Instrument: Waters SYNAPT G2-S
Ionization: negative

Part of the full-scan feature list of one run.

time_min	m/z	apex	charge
10.76	926.423	7.0e2	-
10.76	992.479	4.9e2	-
10.76	422.229	4.8e2	-
10.76	830.492	4.6e2	-
10.76	922.477	4.5e2	-
10.76	852.478	4.2e2	-
10.78	467.304	3.3e3	1
10.78	576.328	2.6e3	1
10.78	526.301	1.4e3	-
10.78	225.186	8.4e2	-
10.78	934.428	7.4e2	-
10.78	668.376	7.3e2	-
10.78	715.363	6.1e2	-
10.78	523.322	6.0e2	-
10.78	278.187	6.0e2	-
10.78	630.373	5.7e2	-
10.78	840.486	5.6e2	-
10.78	199.851	4.5e2	-
10.78	785.407	4.2e2	-
10.78	736.520	4.2e2	-
10.80	622.370	9.0e2	-
10.80	710.350	7.5e2	-
10.80	666.395	7.2e2	-
10.80	676.417	7.0e2	-
10.80	588.328	6.3e2	-
10.80	508.303	5.3e2	-
10.83	648.386	1.3e3	-
10.83	574.311	1.3e3	-
10.83	552.328	1.1e3	-
10.83	546.279	1.0e3	1
10.83	782.273	9.9e2	-
10.83	740.290	7.3e2	-
10.83	520.338	5.6e2	-
10.83	812.501	4.6e2	-
10.84	664.381	1.4e3	-
10.84	580.360	1.1e3	-
10.84	718.428	1.0e3	1
10.84	622.241	8.0e2	-
10.86	297.243	4.4e3	1
10.86	437.266	3.0e3	1
10.86	697.354	2.5e3	-
10.86	361.202	1.5e3	-
10.86	926.417	7.5e2	1
10.86	839.480	7.3e2	-
10.86	604.358	6.1e2	-
10.86	884.438	5.5e2	-
10.88	620.225	1.9e3	-
10.88	836.514	1.2e3	-
10.88	624.222	1.1e3	1
10.88	489.261	7.8e2	-
10.88	595.317	5.1e2	-
10.88	935.434	4.6e2	-
10.90	167.072	1.6e3	-
10.90	578.238	1.5e3	-
10.90	367.229	1.1e3	-
10.90	485.324	8.2e2	-
10.90	321.239	6.6e2	-
10.90	794.495	6.4e2	1
10.90	629.454	4.5e2	-
10.91	896.540	1.7e3	1
10.91	754.461	7.7e2	1
10.91	846.530	7.4e2	-
10.91	365.235	6.3e2	-
10.91	742.377	5.3e2	-
10.91	690.396	5.3e2	-
10.93	621.397	1.3e3	-
10.93	756.391	1.0e3	-
10.93	1023.472	8.1e2	-
10.93	736.493	7.5e2	-
10.93	982.514	6.8e2	-
10.93	541.336	6.2e2	-
10.93	835.530	5.0e2	-
10.93	634.334	4.9e2	-
10.93	625.225	4.1e2	-
10.95	712.273	3.3e3	1
10.95	668.376	1.7e3	1
10.95	525.273	1.1e3	-
10.96	557.204	3.4e3	-
10.96	632.355	2.0e3	-
10.96	281.248	1.3e3	-
10.96	763.506	1.1e3	-
10.96	652.379	5.9e2	-
10.96	645.333	4.2e2	-
10.96	624.353	4.1e2	-
10.98	558.329	7.2e2	-
10.98	866.556	6.4e2	-
10.98	634.368	6.3e2	-
10.98	998.470	5.7e2	-
10.98	482.292	5.4e2	-
11.01	321.221	3.8e3	1
11.01	899.544	1.5e3	-
11.01	1022.467	1.1e3	-
11.01	882.527	8.7e2	-
11.01	932.578	5.0e2	1
11.01	637.358	4.3e2	-
11.01	774.490	4.2e2	-
11.03	506.323	4.0e3	1
11.03	922.541	1.6e3	1
11.03	327.232	1.0e3	-
11.03	160.935	8.8e2	-
11.03	431.232	5.3e2	-
11.03	806.530	4.8e2	-
11.03	1087.604	4.7e2	-
11.03	419.154	4.4e2	-
11.05	674.402	1.4e3	1
11.05	1022.484	1.2e3	-
11.05	648.350	8.6e2	1
11.05	621.334	7.7e2	-
11.05	559.201	5.8e2	-
11.05	387.210	5.7e2	-
11.05	846.517	4.5e2	-
11.05	790.517	4.2e2	-
11.06	485.326	2.3e3	-
11.06	1052.502	1.7e3	-
11.06	626.363	5.5e2	-
11.06	1028.490	4.4e2	-
11.08	898.541	2.7e3	-
11.10	965.424	3.4e3	1
11.10	1003.670	1.9e3	1
11.10	562.224	1.8e3	-
11.10	481.345	1.5e3	-
11.10	481.367	9.7e2	-
11.10	680.161	8.0e2	-
11.10	520.190	6.2e2	-
11.10	196.038	5.9e2	-
11.11	289.217	1.6e3	-
11.11	418.308	7.5e2	-
11.13	580.326	1.8e3	-
11.13	616.282	6.8e2	-
11.13	918.532	5.7e2	-
11.13	483.300	5.3e2	-
11.15	800.505	1.8e3	1
11.15	594.376	1.1e3	-
11.15	798.481	1.0e3	1
11.15	1053.505	6.2e2	-
11.15	900.430	6.2e2	-
11.15	816.495	6.0e2	1
11.15	726.383	5.4e2	-
11.17	487.243	3.6e3	1
11.17	345.205	2.0e3	-
11.17	1027.488	1.5e3	-
11.17	734.531	1.2e3	1
11.17	866.548	6.0e2	-
11.17	704.412	5.9e2	-
11.17	1023.494	5.8e2	-
11.19	744.560	2.5e3	1
11.19	856.507	1.4e3	-
11.19	646.369	1.0e3	-
11.19	650.366	9.0e2	1
11.19	1087.613	7.7e2	-
11.19	988.460	6.6e2	-
11.19	602.326	5.8e2	-
11.19	789.522	5.2e2	-
11.19	761.549	5.2e2	-
11.19	693.427	4.2e2	-
11.21	698.555	2.2e3	1
11.21	834.398	2.0e3	1
11.21	844.574	4.4e2	-
11.23	509.287	1.2e3	-
11.23	636.348	1.1e3	1
11.23	612.385	7.6e2	-
11.23	796.508	6.8e2	-
11.23	1031.696	6.8e2	-
11.23	566.343	5.5e2	-
11.23	949.561	5.1e2	-
11.23	878.423	4.9e2	-
11.23	804.524	4.7e2	-
11.25	558.332	3.1e3	1
11.25	1091.717	2.4e3	-
11.25	585.350	1.5e3	1
11.25	842.590	1.3e3	1
11.25	834.527	1.1e3	1
11.25	309.279	9.7e2	-
11.25	621.367	9.7e2	-
11.25	932.583	9.2e2	-
11.25	883.524	8.3e2	-
11.25	874.541	7.9e2	-
11.25	608.320	6.8e2	-
11.25	702.396	6.3e2	-
11.25	816.482	5.4e2	-
11.25	419.255	4.2e2	-
11.25	608.356	4.1e2	-
11.26	249.186	4.0e3	-
11.26	475.303	3.7e3	-
11.26	634.370	2.8e3	1
11.26	536.334	2.6e3	-
11.26	839.478	2.4e3	1
11.26	918.548	2.4e3	1
11.26	864.534	2.1e3	1
11.26	534.261	1.7e3	1
11.26	740.398	1.6e3	-
11.26	810.503	1.6e3	1
11.26	780.515	1.6e3	1
11.26	476.277	1.4e3	1
11.26	739.396	1.2e3	-
11.26	816.532	1.0e3	1
11.26	782.528	9.2e2	-
11.26	892.531	8.9e2	-
11.26	828.572	7.8e2	1
11.26	711.477	7.5e2	-
